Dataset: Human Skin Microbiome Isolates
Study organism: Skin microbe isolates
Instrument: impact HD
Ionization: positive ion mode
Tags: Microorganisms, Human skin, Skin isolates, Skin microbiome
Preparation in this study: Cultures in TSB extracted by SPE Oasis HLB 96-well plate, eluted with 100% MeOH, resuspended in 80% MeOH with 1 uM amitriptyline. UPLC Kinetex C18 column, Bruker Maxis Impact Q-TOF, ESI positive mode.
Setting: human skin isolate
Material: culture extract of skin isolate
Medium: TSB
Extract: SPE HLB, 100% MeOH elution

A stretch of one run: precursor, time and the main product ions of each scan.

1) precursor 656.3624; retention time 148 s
- 116.0425[214]
- 183.1285[999]
- 211.1259[950]
- 212.0848[262]
- 217.1008[870]
- 230.0970[909]
- 244.1129[260]
- 294.1693[390]
- 312.1807[690]
- 313.1403[263]
- 314.1599[738]
- 329.2084[220]
- 331.1512[608]
- 422.2347[333]
- 428.2072[195]
- 440.2442[585]
- 523.2839[577]
- 524.2859[232]
- 541.2956[965]
- 542.2980[337]
- 638.3486[197]
- 656.3605[882]

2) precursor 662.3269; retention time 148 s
- 70.0294[137]
- 136.0499[451]
- 147.0519[127]
- 203.0838[999]
- 217.1004[569]
- 229.1019[296]
- 244.1135[769]
- 245.1154[129]
- 249.0830[189]
- 281.1219[239]
- 300.1434[328]
- 306.1082[425]
- 314.1593[966]
- 315.1622[135]
- 350.1259[230]
- 366.1577[248]
- 391.2024[248]
- 399.1682[109]
- 419.1970[166]
- 435.2185[434]
- 463.2134[214]
- 662.3245[132]

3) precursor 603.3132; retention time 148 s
- 70.0293[62]
- 130.0233[30]
- 136.0498[95]
- 147.0518[176]
- 169.1115[145]
- 197.1090[203]
- 198.1108[30]
- 217.1010[40]
- 227.0858[62]
- 233.1118[76]
- 244.1136[999]
- 245.1167[140]
- 261.1092[61]
- 314.1604[45]
- 342.1717[24]
- 360.1832[45]
- 407.1864[87]
- 408.1894[21]
- 504.2416[48]
- 603.3127[182]

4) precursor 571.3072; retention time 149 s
- 70.0293[169]
- 86.0633[77]
- 110.0418[89]
- 120.0528[127]
- 129.0755[130]
- 155.0592[89]
- 197.1086[117]
- 213.0692[136]
- 215.1212[531]
- 217.1026[383]
- 226.1016[167]
- 230.0967[999]
- 231.1007[119]
- 235.1021[124]
- 243.1187[239]
- 244.1133[103]
- 245.1133[132]
- 253.0780[75]
- 314.1595[357]
- 331.1509[175]
- 363.1682[122]
- 428.2078[298]

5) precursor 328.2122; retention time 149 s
- 70.0294[507]
- 72.0453[82]
- 84.0119[57]
- 84.0473[87]
- 86.0634[326]
- 110.0417[204]
- 116.0421[132]
- 120.0524[67]
- 129.0754[134]
- 136.0500[54]
- 142.0969[49]
- 156.0534[74]
- 169.1110[83]
- 183.1277[317]
- 185.1434[49]
- 187.1232[53]
- 197.1082[53]
- 211.1260[60]
- 215.1208[507]
- 219.1152[77]
- 229.1376[999]
- 230.1402[66]

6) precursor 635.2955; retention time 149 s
- 70.0296[50]
- 129.0749[43]
- 136.0495[56]
- 147.0515[68]
- 181.0766[42]
- 195.0919[46]
- 203.0983[63]
- 215.1215[71]
- 217.1002[88]
- 244.1135[501]
- 244.1480[35]
- 245.1161[84]
- 267.1026[124]
- 292.1154[46]
- 295.0993[59]
- 314.1594[111]
- 324.1448[32]
- 328.1538[58]
- 341.1721[999]
- 342.1755[206]
- 392.1570[78]
- 635.2894[32]

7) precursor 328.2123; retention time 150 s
- 70.0294[372]
- 72.0452[67]
- 84.0114[26]
- 84.0470[46]
- 86.0637[169]
- 98.0294[29]
- 110.0422[101]
- 116.0419[42]
- 120.0538[40]
- 129.0751[80]
- 136.0500[68]
- 169.1111[77]
- 183.1287[104]
- 185.1441[38]
- 187.1225[29]
- 197.1085[36]
- 212.0382[53]
- 215.1212[185]
- 219.1160[26]
- 229.1378[999]
- 230.1417[84]
- 258.0482[67]

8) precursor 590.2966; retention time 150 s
- 70.0292[51]
- 166.0382[44]
- 189.0668[40]
- 195.0930[46]
- 217.1006[519]
- 218.1043[53]
- 229.1376[65]
- 235.1030[82]
- 244.1491[42]
- 266.1100[58]
- 294.1076[122]
- 296.1484[44]
- 314.1597[999]
- 315.1626[180]
- 329.1388[47]
- 363.1695[116]
- 419.7129[50]
- 433.7117[71]
- 434.2140[50]
- 528.2300[57]
- 573.3137[65]
- 590.2958[60]

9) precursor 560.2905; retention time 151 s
- 70.0292[114]
- 86.0632[85]
- 110.0419[45]
- 120.0527[37]
- 127.0592[31]
- 129.0752[113]
- 156.0541[55]
- 171.0543[58]
- 185.0718[34]
- 199.0879[40]
- 203.0840[327]
- 204.0866[41]
- 217.1005[999]
- 218.1035[130]
- 231.0807[454]
- 232.0842[60]
- 244.1134[71]
- 244.1503[45]
- 253.1136[37]
- 314.1602[34]
- 330.1915[40]
- 344.1726[37]

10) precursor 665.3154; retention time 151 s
- 70.0290[70]
- 86.0635[55]
- 110.0415[45]
- 136.0498[206]
- 201.1043[101]
- 203.0836[999]
- 204.0865[97]
- 207.0947[80]
- 217.1009[210]
- 229.1015[681]
- 230.1045[80]
- 235.1018[56]
- 244.1136[123]
- 300.1434[654]
- 301.1461[115]
- 314.1602[326]
- 315.1641[53]
- 363.1671[45]
- 366.1566[86]
- 435.2183[194]
- 436.2211[56]
- 463.2137[78]

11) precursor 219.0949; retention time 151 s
- 91.0220[93]
- 93.0389[38]
- 98.9445[31]
- 103.0236[167]
- 105.0399[41]
- 113.0059[113]
- 118.0350[37]
- 120.0529[999]
- 121.0552[48]
- 128.0315[112]
- 129.0426[50]
- 130.0396[33]
- 131.0472[23]
- 146.0718[191]

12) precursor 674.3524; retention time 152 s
- 70.0294[28]
- 143.0930[23]
- 147.0520[112]
- 171.0911[26]
- 227.0861[39]
- 233.1122[133]
- 234.1156[21]
- 244.1138[999]
- 245.1167[131]
- 261.1092[79]
- 268.1519[51]
- 407.1864[47]
- 504.2426[203]
- 505.2454[64]
